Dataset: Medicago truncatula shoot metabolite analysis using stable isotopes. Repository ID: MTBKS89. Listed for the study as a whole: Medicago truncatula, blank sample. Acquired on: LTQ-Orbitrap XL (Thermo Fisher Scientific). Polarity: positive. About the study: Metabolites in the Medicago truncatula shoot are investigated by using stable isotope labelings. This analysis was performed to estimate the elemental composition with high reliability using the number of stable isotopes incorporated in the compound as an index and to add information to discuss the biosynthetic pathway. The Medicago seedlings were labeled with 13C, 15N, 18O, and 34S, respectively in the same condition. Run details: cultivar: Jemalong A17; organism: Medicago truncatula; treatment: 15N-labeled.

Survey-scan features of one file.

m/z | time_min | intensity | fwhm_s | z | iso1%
605.369 | 26.39 | 1.8e5 | 9 | 1 | 34
108.502 | 26.39 | 1.7e5 | 9 | - | -
829.184 | 26.39 | 1.6e5 | 16 | 1 | 44
647.380 | 26.39 | 1.6e5 | 9 | 1 | 53
663.375 | 26.39 | 1.4e5 | 14 | 1 | 41
107.070 | 26.39 | 1.4e5 | 12 | - | -
619.385 | 26.39 | 1.3e5 | 9 | - | -
509.203 | 26.39 | 1.1e5 | 12 | - | -
992.416 | 26.43 | 4.6e5 | 12 | 1 | 57
186.957 | 26.43 | 1.3e5 | 72 | - | -
1001.460 | 26.46 | 4.6e5 | 9 | 1 | 47
1018.487 | 26.46 | 1.6e5 | 9 | - | -
609.349 | 26.50 | 5.8e5 | 31 | 1 | 33
563.140 | 26.54 | 3.3e5 | 9 | 1 | 30
551.213 | 26.54 | 3.0e5 | 9 | 1 | 29
606.349 | 26.54 | 2.1e5 | 9 | 1 | 29
631.297 | 26.54 | 1.6e5 | 9 | 2 | 61
571.312 | 26.54 | 1.5e5 | 12 | 1 | 40
611.305 | 26.54 | 1.4e5 | 12 | 1 | 27
485.312 | 26.54 | 1.2e5 | 9 | - | -
311.113 | 26.58 | 1.2e5 | 12 | - | -
143.107 | 26.58 | 1.1e5 | 16 | - | -
1009.463 | 26.62 | 5.8e5 | 9 | 1 | 57
109.720 | 26.62 | 2.5e5 | 9 | - | -
522.292 | 26.62 | 1.8e5 | 9 | - | -
767.386 | 26.62 | 1.5e5 | 16 | 1 | 40
527.247 | 26.62 | 1.4e5 | 9 | - | -
109.832 | 26.62 | 1.3e5 | 9 | - | -
711.281 | 26.66 | 5.7e5 | 10 | 2 | 71
1251.566 | 26.66 | 3.6e5 | 10 | 1 | 60
1383.608 | 26.66 | 3.2e5 | 10 | 1 | 64
565.229 | 26.66 | 2.4e5 | 10 | - | -
1400.635 | 26.66 | 2.0e5 | 10 | 1 | 71
582.255 | 26.66 | 1.9e5 | 10 | - | -
1119.524 | 26.66 | 1.9e5 | 10 | 1 | 64
489.195 | 26.66 | 1.6e5 | 9 | - | -
413.181 | 26.66 | 1.3e5 | 23 | 1 | 22
975.517 | 26.66 | 1.3e5 | 10 | - | -
667.255 | 26.70 | 1.8e5 | 12 | 1 | 30
484.240 | 26.70 | 1.7e5 | 12 | - | -
635.265 | 26.70 | 1.4e5 | 9 | 1 | 28
303.157 | 26.70 | 1.4e5 | 9 | - | -
663.267 | 26.70 | 1.3e5 | 12 | - | -
483.148 | 26.74 | 5.3e5 | 11 | - | -
250.060 | 26.74 | 2.3e5 | 11 | 2 | 27
704.292 | 26.74 | 2.1e5 | 11 | 2 | 81
443.156 | 26.74 | 1.9e5 | 11 | 1 | 21
929.439 | 26.74 | 1.9e5 | 9 | 1 | 40
946.466 | 26.74 | 1.6e5 | 9 | - | -
125.986 | 26.74 | 1.4e5 | 100 | - | -
339.144 | 26.74 | 1.2e5 | 11 | - | -
1369.630 | 26.74 | 1.2e5 | 11 | - | -
664.376 | 26.77 | 3.4e5 | 9 | - | -
1237.587 | 26.77 | 3.3e5 | 9 | 1 | 67
669.332 | 26.77 | 2.2e5 | 9 | - | -
167.013 | 26.77 | 2.2e5 | 84 | - | -
707.183 | 26.77 | 1.9e5 | 9 | 1 | 32
638.271 | 26.77 | 1.6e5 | 11 | 2 | 60
647.350 | 26.77 | 1.5e5 | 9 | - | -
383.228 | 26.81 | 2.1e5 | 11 | - | -
1119.561 | 26.81 | 1.3e5 | 9 | - | -
651.260 | 26.85 | 6.9e5 | 8 | 1 | 37
647.272 | 26.85 | 6.0e5 | 8 | 1 | 21
650.263 | 26.85 | 4.4e5 | 8 | - | -
648.267 | 26.85 | 2.4e5 | 8 | - | -
524.204 | 26.88 | 4.0e5 | 10 | 1 | 44
527.195 | 26.88 | 3.1e5 | 10 | 1 | 31
231.050 | 26.91 | 7.3e5 | 10 | 1 | 9
987.465 | 26.91 | 5.4e5 | 8 | - | -
502.218 | 26.91 | 5.2e5 | 10 | 2 | 55
127.039 | 26.91 | 3.2e5 | 10 | - | -
105.018 | 26.91 | 2.9e5 | 10 | - | -
232.078 | 26.91 | 2.6e5 | 10 | - | -
111.117 | 26.91 | 2.5e5 | 10 | - | -
129.128 | 26.91 | 2.3e5 | 10 | - | -
321.119 | 26.91 | 1.6e5 | 10 | - | -
465.234 | 26.91 | 1.2e5 | 12 | 1 | 35
203.057 | 26.91 | 1.1e5 | 10 | - | -
521.192 | 26.94 | 5.9e5 | 10 | 1 | 19
303.108 | 26.94 | 2.0e5 | 10 | - | -
395.192 | 26.94 | 1.4e5 | 10 | - | -
463.218 | 26.94 | 1.3e5 | 10 | - | -
210.047 | 26.94 | 1.2e5 | 10 | - | -
481.229 | 26.94 | 1.2e5 | 12 | - | -
356.229 | 26.97 | 2.6e5 | 10 | - | -
683.402 | 26.97 | 2.5e5 | 10 | 1 | 35
767.387 | 26.97 | 2.2e5 | 8 | 1 | 49
521.348 | 26.97 | 1.5e5 | 8 | - | -
700.428 | 26.97 | 1.5e5 | 8 | - | -
361.184 | 27.01 | 2.9e5 | 10 | - | -
602.267 | 27.01 | 2.2e5 | 8 | - | -
572.250 | 27.01 | 2.1e5 | 8 | 2 | 53
531.114 | 27.01 | 1.6e5 | 10 | 1 | 30
1127.527 | 27.01 | 1.4e5 | 8 | - | -
181.566 | 27.01 | 1.2e5 | 10 | - | -
509.275 | 27.01 | 1.1e5 | 8 | - | -
177.149 | 27.07 | 3.3e5 | 13 | 1 | 9
317.124 | 27.07 | 2.3e5 | 9 | - | -
268.575 | 27.07 | 1.5e5 | 11 | - | -
1133.540 | 27.07 | 1.4e5 | 8 | 1 | 65
299.113 | 27.07 | 1.2e5 | 9 | - | -
527.749 | 27.07 | 1.2e5 | 8 | 2 | 49
997.500 | 27.07 | 1.2e5 | 8 | 1 | 46
108.391 | 27.07 | 1.2e5 | 8 | - | -
461.200 | 27.10 | 6.8e5 | 7 | 1 | 22
351.129 | 27.10 | 6.4e5 | 9 | 1 | 14
1158.541 | 27.10 | 6.3e5 | 7 | 1 | 56
305.107 | 27.10 | 5.5e5 | 9 | 2 | 23
369.140 | 27.10 | 4.5e5 | 11 | 1 | 15
395.119 | 27.10 | 4.3e5 | 9 | 1 | 13
590.234 | 27.10 | 4.0e5 | 7 | 2 | 48
616.319 | 27.10 | 3.7e5 | 9 | 1 | 27
1251.567 | 27.10 | 3.4e5 | 7 | 1 | 62
609.208 | 27.10 | 3.1e5 | 11 | 1 | 24
1141.514 | 27.10 | 3.1e5 | 7 | 1 | 52
425.203 | 27.10 | 3.1e5 | 9 | 1 | 19
323.259 | 27.10 | 2.5e5 | 11 | 1 | 29
456.245 | 27.10 | 2.3e5 | 9 | 1 | 23
247.045 | 27.10 | 2.3e5 | 9 | - | -
645.260 | 27.10 | 2.0e5 | 9 | 2 | 55
201.040 | 27.10 | 1.9e5 | 9 | - | -
276.086 | 27.10 | 1.8e5 | 9 | - | -
525.304 | 27.10 | 1.8e5 | 11 | 1 | 29
333.119 | 27.10 | 1.7e5 | 11 | 1 | 18
1163.496 | 27.10 | 1.6e5 | 7 | - | -
377.108 | 27.10 | 1.6e5 | 9 | - | -
1131.524 | 27.10 | 1.5e5 | 7 | 1 | 61
1268.593 | 27.10 | 1.5e5 | 7 | 1 | 66
335.134 | 27.10 | 1.5e5 | 11 | - | -
484.276 | 27.10 | 1.4e5 | 9 | - | -
551.177 | 27.10 | 1.3e5 | 7 | - | -
520.349 | 27.10 | 1.2e5 | 9 | - | -
995.456 | 27.10 | 1.2e5 | 7 | 1 | 46
548.380 | 27.10 | 1.2e5 | 11 | - | -
305.124 | 27.10 | 1.2e5 | 9 | - | -
353.145 | 27.10 | 1.1e5 | 9 | - | -
587.138 | 27.13 | 5.0e5 | 9 | 1 | 27
305.248 | 27.13 | 2.3e5 | 13 | 1 | 20
611.305 | 27.13 | 1.5e5 | 14 | - | -
302.055 | 27.13 | 1.4e5 | 9 | - | -
724.282 | 27.13 | 1.3e5 | 9 | 1 | 70
769.162 | 27.16 | 4.4e5 | 9 | 1 | 34
589.323 | 27.16 | 1.5e5 | 12 | 1 | 46
521.130 | 27.16 | 1.3e5 | 12 | - | -
516.302 | 27.20 | 7.6e5 | 8 | 1 | 23
207.159 | 27.20 | 5.8e5 | 12 | 1 | 10
501.322 | 27.20 | 5.6e5 | 8 | 1 | 36
663.375 | 27.20 | 4.6e5 | 8 | 1 | 44
224.186 | 27.20 | 2.6e5 | 12 | - | -
680.402 | 27.20 | 2.6e5 | 8 | - | -
229.141 | 27.20 | 2.2e5 | 11 | - | -
409.207 | 27.20 | 1.6e5 | 10 | - | -
521.258 | 27.20 | 1.2e5 | 8 | - | -
579.227 | 27.23 | 6.2e5 | 11 | 1 | 22
298.099 | 27.23 | 1.8e5 | 9 | - | -
638.271 | 27.23 | 1.4e5 | 13 | 2 | 70
1119.524 | 27.27 | 7.0e5 | 9 | 1 | 64
1237.587 | 27.27 | 4.9e5 | 9 | - | -
1136.550 | 27.27 | 3.5e5 | 9 | 1 | 46
987.481 | 27.27 | 2.0e5 | 11 | 1 | 59
781.438 | 27.27 | 1.3e5 | 16 | - | -
827.447 | 27.27 | 1.2e5 | 14 | - | -
1243.537 | 27.31 | 6.7e5 | 12 | 1 | 65
481.229 | 27.31 | 3.4e5 | 16 | 1 | 22
811.412 | 27.31 | 3.0e5 | 9 | 1 | 40
528.302 | 27.31 | 2.7e5 | 14 | 1 | 25
650.768 | 27.31 | 2.5e5 | 12 | 2 | 78
661.359 | 27.31 | 2.3e5 | 12 | 1 | 36
649.396 | 27.31 | 1.9e5 | 12 | 1 | 44
1240.530 | 27.31 | 1.9e5 | 9 | 2 | 116
121.057 | 27.31 | 1.6e5 | 9 | - | -
135.729 | 27.31 | 1.6e5 | 9 | - | -
921.449 | 27.31 | 1.3e5 | 12 | 1 | 54
615.354 | 27.31 | 1.3e5 | 9 | 1 | 38
137.621 | 27.31 | 1.2e5 | 9 | - | -
498.255 | 27.35 | 5.9e5 | 10 | 1 | 24
463.218 | 27.35 | 4.2e5 | 10 | 1 | 23
436.218 | 27.35 | 2.7e5 | 10 | 1 | 22
503.211 | 27.35 | 2.6e5 | 12 | 1 | 23
441.174 | 27.35 | 1.3e5 | 10 | - | -
604.282 | 27.35 | 1.3e5 | 10 | - | -
260.091 | 27.35 | 1.2e5 | 14 | - | -
999.445 | 27.35 | 1.2e5 | 12 | - | -
571.312 | 27.39 | 5.0e5 | 12 | 1 | 31
428.213 | 27.39 | 3.5e5 | 12 | - | -
299.092 | 27.39 | 2.0e5 | 12 | - | -
433.169 | 27.39 | 1.5e5 | 7 | - | -
1075.534 | 27.43 | 7.3e5 | 12 | 1 | 61
799.173 | 27.43 | 6.1e5 | 12 | 1 | 44
1207.576 | 27.43 | 5.6e5 | 10 | 1 | 55
1224.603 | 27.43 | 5.4e5 | 10 | 1 | 67
623.265 | 27.43 | 5.2e5 | 10 | 2 | 71
461.200 | 27.43 | 2.3e5 | 12 | - | -
456.245 | 27.43 | 2.3e5 | 10 | - | -
1229.558 | 27.43 | 2.0e5 | 10 | 1 | 61
683.286 | 27.43 | 1.8e5 | 10 | 1 | 38
516.303 | 27.47 | 1.9e5 | 10 | - | -
531.114 | 27.47 | 1.7e5 | 10 | - | -
973.502 | 27.47 | 1.6e5 | 12 | - | -
507.260 | 27.47 | 1.1e5 | 10 | - | -
